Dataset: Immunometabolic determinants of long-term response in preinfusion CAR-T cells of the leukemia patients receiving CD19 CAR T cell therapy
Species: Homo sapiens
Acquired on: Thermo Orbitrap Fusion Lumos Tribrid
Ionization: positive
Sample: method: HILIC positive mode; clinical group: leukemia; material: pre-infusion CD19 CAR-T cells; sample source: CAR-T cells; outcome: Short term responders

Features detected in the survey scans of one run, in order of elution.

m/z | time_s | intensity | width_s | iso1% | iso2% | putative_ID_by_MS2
85.0760 | 818 | 2.3e6 | 2 | - | - |
83.0603 | 818 | 1.2e6 | 11 | - | - | C4H7N2+
85.0760 | 825 | 1.7e6 | 4 | - | - | C4H9N2+
85.0760 | 828 | 4.9e6 | 2 | - | - | C4H9N2+
98.0712 | 828 | 3.0e6 | 5 | - | - |
113.0709 | 828 | 1.2e6 | 2 | - | - | C5H9N2O+
101.0709 | 828 | 1.1e6 | 2 | - | - | C4H9N2O+
74.0964 | 830 | 1.3e6 | 11 | - | - |
85.0760 | 834 | 2.6e6 | 4 | - | - | C4H9N2+
125.1073 | 840 | 1.9e6 | 43 | - | - | C7H13N2+
85.0760 | 841 | 4.6e6 | 2 | - | - |
98.0712 | 841 | 3.1e6 | 5 | - | - | C4H8N3+
83.0603 | 841 | 1.6e6 | 28 | - | - | C4H7N2+
113.0709 | 841 | 1.2e6 | 6 | - | - |
85.0760 | 844 | 2.3e6 | 2 | - | - |
98.0712 | 845 | 1.2e6 | 2 | - | - | C4H8N3+
100.0757 | 848 | 1.2e6 | 53 | - | - |
130.1590 | 849 | 2.2e6 | 44 | - | - |
85.0760 | 850 | 3.0e6 | 2 | - | - |
85.0760 | 855 | 2.5e6 | 2 | - | - |
98.0712 | 856 | 2.0e6 | 3 | - | - | C4H8N3+
83.0603 | 856 | 1.2e6 | 11 | - | - |
130.1590 | 859 | 2.3e6 | 12 | - | - |
85.0760 | 861 | 2.1e6 | 4 | - | - |
74.0964 | 864 | 1.5e6 | 29 | - | - |
85.0760 | 865 | 3.7e6 | 4 | - | - |
98.0712 | 865 | 2.1e6 | 5 | - | - | C4H8N3+
83.0603 | 865 | 1.5e6 | 6 | 4 | - |
113.0709 | 865 | 1.2e6 | 2 | - | - |
99.0553 | 865 | 1.0e6 | 4 | - | - |
100.0757 | 867 | 1.4e6 | 21 | - | - |
85.0760 | 872 | 1.4e6 | 2 | - | - |
85.0760 | 878 | 2.6e6 | 2 | - | - | C4H9N2+
83.0603 | 878 | 1.5e6 | 2 | - | - | C4H7N2+
202.2165 | 879 | 1.3e7 | 63 | - | - |
130.1590 | 879 | 3.6e6 | 21 | - | - |
74.0964 | 879 | 1.7e6 | 12 | - | - |
85.0760 | 882 | 3.0e6 | 2 | - | - |
83.0603 | 882 | 1.3e6 | 10 | - | - | C4H7N2+
100.0757 | 884 | 1.4e6 | 16 | - | - |
122.0964 | 886 | 7.3e6 | 67 | - | - | C8H12N+
130.1590 | 887 | 3.1e6 | 5 | - | - |
85.0760 | 887 | 2.3e6 | 2 | - | - |
229.0038 | 889 | 1.0e6 | 58 | - | - |
130.1590 | 893 | 2.8e6 | 8 | - | - |
74.0964 | 893 | 1.6e6 | 14 | - | - |
122.0964 | 898 | 7.2e6 | 10 | - | - | C8H12N+
252.0197 | 898 | 4.4e6 | 67 | - | - |
210.9930 | 898 | 1.6e6 | 58 | - | - |
